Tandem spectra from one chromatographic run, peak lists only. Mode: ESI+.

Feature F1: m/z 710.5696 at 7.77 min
Mz=161.1308 | rel=5
Mz=243.2092 | rel=4
Mz=307.1949 | rel=14
Mz=325.2042 | rel=11
Mz=341.2258 | rel=5
Mz=369.3521 | rel=100
Mz=669.2348 | rel=5
Mz=675.5385 | rel=14
Mz=693.5437 | rel=15
Mz=710.5780 | rel=95

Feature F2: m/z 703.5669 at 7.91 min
Mz=201.1567 | rel=3
Mz=317.2123 | rel=9
Mz=335.2217 | rel=8
Mz=369.3499 | rel=45
Mz=685.5573 | rel=12
Mz=703.5585 | rel=100

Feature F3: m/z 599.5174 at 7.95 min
Mz=59.0630 | rel=18
Mz=231.0974 | rel=15
Mz=247.2428 | rel=2
Mz=369.3600 | rel=2
Mz=370.3535 | rel=2
Mz=413.2661 | rel=2
Mz=599.5163 | rel=100

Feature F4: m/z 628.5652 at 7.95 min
Mz=88.1121 | rel=52
Mz=223.0630 | rel=6
Mz=297.0756 | rel=5
Mz=355.0841 | rel=4
Mz=371.1085 | rel=11
Mz=429.0930 | rel=4
Mz=628.5664 | rel=100

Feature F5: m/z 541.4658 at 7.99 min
Mz=59.0612 | rel=7
Mz=133.0839 | rel=11
Mz=327.1998 | rel=17
Mz=328.2153 | rel=10
Mz=368.2009 | rel=11
Mz=369.3541 | rel=100
Mz=369.3752 | rel=7
Mz=370.3679 | rel=11
Mz=541.4651 | rel=49

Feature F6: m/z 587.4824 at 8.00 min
Mz=149.1257 | rel=5
Mz=161.1377 | rel=5
Mz=313.2747 | rel=6
Mz=314.2759 | rel=13
Mz=369.3498 | rel=65
Mz=370.3607 | rel=7
Mz=552.5071 | rel=92
Mz=570.4205 | rel=5
Mz=587.4801 | rel=100

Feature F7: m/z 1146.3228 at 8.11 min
Mz=267.0012 | rel=1
Mz=281.0525 | rel=2
Mz=295.1008 | rel=1
Mz=297.0835 | rel=1
Mz=299.0616 | rel=1
Mz=341.0175 | rel=2
Mz=355.0700 | rel=11
Mz=359.0305 | rel=1
Mz=371.0997 | rel=11
Mz=415.0421 | rel=1
Mz=429.0879 | rel=9
Mz=445.1194 | rel=8
Mz=503.1099 | rel=4
Mz=519.1342 | rel=2
Mz=577.1232 | rel=1
Mz=727.5646 | rel=1
Mz=889.2400 | rel=1
Mz=1086.6348 | rel=1
Mz=1095.2468 | rel=1
Mz=1111.2888 | rel=8
Mz=1142.6477 | rel=1
Mz=1146.3236 | rel=100

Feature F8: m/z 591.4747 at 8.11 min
Mz=147.1232 | rel=6
Mz=200.2428 | rel=5
Mz=201.1612 | rel=5
Mz=217.1955 | rel=7
Mz=223.1315 | rel=13
Mz=369.3513 | rel=100
Mz=533.3576 | rel=11
Mz=591.4686 | rel=31

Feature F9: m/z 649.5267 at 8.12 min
Mz=59.0640 | rel=7
Mz=88.1139 | rel=5
Mz=562.3975 | rel=51
Mz=631.6137 | rel=12
Mz=649.5288 | rel=100

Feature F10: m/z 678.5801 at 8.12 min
Mz=88.1121 | rel=20
Mz=102.1267 | rel=4
Mz=203.1800 | rel=4
Mz=257.2242 | rel=2
Mz=291.2275 | rel=5
Mz=369.3517 | rel=5
Mz=383.3291 | rel=3
Mz=384.3301 | rel=10
Mz=384.3536 | rel=1
Mz=618.1913 | rel=9
Mz=661.4731 | rel=2
Mz=678.5749 | rel=100

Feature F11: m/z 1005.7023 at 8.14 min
Mz=199.0727 | rel=3
Mz=219.1747 | rel=15
Mz=255.1367 | rel=15
Mz=311.2027 | rel=20
Mz=367.2602 | rel=2
Mz=423.3148 | rel=2
Mz=727.5491 | rel=3
Mz=820.4855 | rel=15
Mz=876.5562 | rel=26
Mz=932.6134 | rel=40
Mz=945.4880 | rel=2
Mz=988.6724 | rel=7
Mz=1005.6993 | rel=100

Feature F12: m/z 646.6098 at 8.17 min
Mz=262.2508 | rel=34
Mz=264.2676 | rel=19
Mz=391.2982 | rel=5
Mz=598.5832 | rel=7
Mz=610.5785 | rel=7
Mz=628.6022 | rel=100
Mz=646.6071 | rel=35

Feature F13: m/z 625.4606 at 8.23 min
Mz=59.0631 | rel=6
Mz=207.0369 | rel=1
Mz=208.0318 | rel=1
Mz=221.0867 | rel=2
Mz=222.0801 | rel=1
Mz=225.0404 | rel=1
Mz=257.1138 | rel=11
Mz=282.0493 | rel=1
Mz=295.0987 | rel=1
Mz=296.1010 | rel=1
Mz=369.1177 | rel=2
Mz=370.1263 | rel=2
Mz=444.1297 | rel=1
Mz=608.2053 | rel=1
Mz=608.3797 | rel=2
Mz=625.4562 | rel=100

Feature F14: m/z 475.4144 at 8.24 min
Mz=57.0781 | rel=5
Mz=107.0504 | rel=49
Mz=149.0586 | rel=100
Mz=163.1133 | rel=14
Mz=167.0736 | rel=59
Mz=205.1195 | rel=14
Mz=251.0447 | rel=20
Mz=307.1008 | rel=42
Mz=363.1754 | rel=31
Mz=419.2299 | rel=39
Mz=419.3565 | rel=75
Mz=419.3760 | rel=13
Mz=475.4153 | rel=14

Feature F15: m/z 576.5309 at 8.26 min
Mz=60.0595 | rel=1
Mz=88.1143 | rel=1
Mz=102.1281 | rel=1
Mz=369.3406 | rel=3
Mz=414.2644 | rel=3
Mz=505.3109 | rel=1
Mz=531.4120 | rel=2
Mz=559.3895 | rel=4
Mz=574.6912 | rel=1
Mz=576.5302 | rel=100

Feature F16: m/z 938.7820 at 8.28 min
Mz=149.0225 | rel=12
Mz=167.0351 | rel=6
Mz=279.1612 | rel=7
Mz=391.2832 | rel=100
Mz=419.3477 | rel=13
Mz=419.3682 | rel=5
Mz=475.4107 | rel=28
Mz=531.4784 | rel=12
Mz=548.5045 | rel=56

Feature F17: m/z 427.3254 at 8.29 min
Mz=59.0646 | rel=1
Mz=102.1283 | rel=1
Mz=136.9298 | rel=2
Mz=139.1093 | rel=2
Mz=162.9469 | rel=17
Mz=180.9559 | rel=3
Mz=184.0772 | rel=1
Mz=185.1165 | rel=9
Mz=185.1299 | rel=3
Mz=218.9793 | rel=3
Mz=222.0248 | rel=7
Mz=240.0286 | rel=5
Mz=264.2641 | rel=9
Mz=280.9749 | rel=2
Mz=308.9190 | rel=3
Mz=315.2543 | rel=3
Mz=323.0375 | rel=3
Mz=341.0397 | rel=5
Mz=410.3869 | rel=2
Mz=418.3249 | rel=30
Mz=427.3277 | rel=100

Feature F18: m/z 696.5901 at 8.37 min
Mz=161.1306 | rel=4
Mz=293.2121 | rel=10
Mz=367.3335 | rel=19
Mz=369.3511 | rel=100
Mz=511.2363 | rel=6
Mz=567.3162 | rel=5
Mz=581.5433 | rel=13
Mz=661.5560 | rel=13
Mz=679.4313 | rel=5
Mz=679.5533 | rel=6
Mz=696.5876 | rel=79

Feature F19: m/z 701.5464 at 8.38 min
Mz=161.1342 | rel=1
Mz=243.2079 | rel=1
Mz=297.1873 | rel=1
Mz=315.1927 | rel=3
Mz=333.2041 | rel=11
Mz=369.3506 | rel=19
Mz=370.3484 | rel=1
Mz=701.5446 | rel=100

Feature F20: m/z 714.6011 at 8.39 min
Mz=369.3506 | rel=100
Mz=714.6002 | rel=79

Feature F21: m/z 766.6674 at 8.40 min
Mz=59.0628 | rel=5
Mz=88.1131 | rel=17
Mz=161.1321 | rel=5
Mz=287.2746 | rel=5
Mz=315.3096 | rel=7
Mz=335.2219 | rel=10
Mz=369.3537 | rel=21
Mz=370.3545 | rel=7
Mz=397.3811 | rel=95
Mz=467.3720 | rel=70
Mz=493.3878 | rel=100
Mz=577.5195 | rel=80
Mz=581.5466 | rel=6
Mz=728.5529 | rel=10
Mz=728.5778 | rel=7
Mz=730.5726 | rel=6
Mz=749.5952 | rel=6
Mz=764.2338 | rel=4

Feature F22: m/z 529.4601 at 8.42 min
Mz=57.0723 | rel=1
Mz=102.1288 | rel=1
Mz=139.1247 | rel=4
Mz=147.0449 | rel=10
Mz=165.0548 | rel=16
Mz=167.0743 | rel=1
Mz=203.1071 | rel=8
Mz=221.1157 | rel=19
Mz=235.1720 | rel=1
Mz=259.1694 | rel=20
Mz=277.1754 | rel=4
Mz=401.9519 | rel=2
Mz=473.4001 | rel=16
Mz=487.4435 | rel=2
Mz=529.4572 | rel=100

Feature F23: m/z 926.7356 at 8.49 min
Mz=293.2098 | rel=6
Mz=369.3557 | rel=2
Mz=575.5028 | rel=6
Mz=599.4948 | rel=13
Mz=627.4574 | rel=6
Mz=629.4753 | rel=39
Mz=631.4944 | rel=5
Mz=635.4707 | rel=2
Mz=653.4681 | rel=2
Mz=891.7044 | rel=3
Mz=909.7222 | rel=10
Mz=926.7271 | rel=100

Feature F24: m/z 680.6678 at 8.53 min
Mz=369.3512 | rel=15
Mz=439.2014 | rel=5
Mz=495.2649 | rel=21
Mz=551.3273 | rel=25
Mz=607.3897 | rel=28
Mz=663.4498 | rel=100
Mz=663.5648 | rel=7
Mz=680.6627 | rel=7

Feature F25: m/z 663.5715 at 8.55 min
Mz=147.1171 | rel=4
Mz=161.1315 | rel=5
Mz=277.2153 | rel=7
Mz=295.2251 | rel=13
Mz=369.3493 | rel=100
Mz=477.4466 | rel=5
Mz=495.2624 | rel=9
Mz=549.4754 | rel=5
Mz=551.3289 | rel=6
Mz=562.4250 | rel=5
Mz=607.3813 | rel=6
Mz=607.4071 | rel=5
Mz=663.5663 | rel=90

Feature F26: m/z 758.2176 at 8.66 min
Mz=147.0683 | rel=1
Mz=149.0432 | rel=1
Mz=184.0715 | rel=4
Mz=207.0323 | rel=1
Mz=221.0838 | rel=3
Mz=266.9978 | rel=1
Mz=281.0514 | rel=12
Mz=295.1006 | rel=1
Mz=299.0610 | rel=3
Mz=326.9619 | rel=1
Mz=341.0173 | rel=6
Mz=355.0663 | rel=6
Mz=359.0269 | rel=1
Mz=369.3515 | rel=2
Mz=400.9913 | rel=1
Mz=415.0356 | rel=5
Mz=429.0877 | rel=7
Mz=503.1069 | rel=11
Mz=755.7721 | rel=1
Mz=755.7981 | rel=1
Mz=758.2200 | rel=100

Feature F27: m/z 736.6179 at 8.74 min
Mz=147.1178 | rel=3
Mz=161.1315 | rel=4
Mz=243.2099 | rel=3
Mz=273.2619 | rel=3
Mz=301.2151 | rel=6
Mz=319.2239 | rel=6
Mz=369.3507 | rel=75
Mz=370.3575 | rel=6
Mz=383.3650 | rel=52
Mz=431.2824 | rel=6
Mz=669.5540 | rel=6
Mz=687.5645 | rel=8
Mz=701.5786 | rel=27
Mz=719.5718 | rel=14
Mz=736.6096 | rel=100

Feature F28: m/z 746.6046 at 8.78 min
Mz=147.1140 | rel=4
Mz=287.2795 | rel=6
Mz=317.2270 | rel=16
Mz=318.2368 | rel=8
Mz=369.3510 | rel=91
Mz=395.3657 | rel=5
Mz=397.3924 | rel=8
Mz=685.5726 | rel=4
Mz=686.5313 | rel=4
Mz=686.5772 | rel=100
Mz=687.5806 | rel=4
Mz=704.5878 | rel=13
Mz=711.5459 | rel=9
Mz=711.5865 | rel=9
Mz=729.5972 | rel=9
Mz=744.2248 | rel=5
Mz=746.5955 | rel=70

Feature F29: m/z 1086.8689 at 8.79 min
Mz=293.2103 | rel=14
Mz=311.2209 | rel=21
Mz=369.3517 | rel=100
Mz=391.2814 | rel=4
Mz=679.5635 | rel=32
Mz=696.5907 | rel=50
Mz=1086.8604 | rel=30

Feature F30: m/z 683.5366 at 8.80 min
Mz=109.0987 | rel=2
Mz=147.1183 | rel=2
Mz=161.1367 | rel=9
Mz=175.1501 | rel=3
Mz=201.1644 | rel=2
Mz=205.1889 | rel=3
Mz=243.2090 | rel=3
Mz=257.2380 | rel=3
Mz=287.2698 | rel=2
Mz=367.3309 | rel=3
Mz=369.3501 | rel=43
Mz=371.3669 | rel=3
Mz=466.4046 | rel=2
Mz=665.6276 | rel=7
Mz=665.6741 | rel=4
Mz=666.4670 | rel=4
Mz=683.5286 | rel=100

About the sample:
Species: Rattus norvegicus
Feeding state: Fast
Treatment: caloric restriction 40%
Time: 52 weeks of diet
Method: reversed phase LC-QTOF
Genotype: high capacity runner
Material: plasma
Dataset: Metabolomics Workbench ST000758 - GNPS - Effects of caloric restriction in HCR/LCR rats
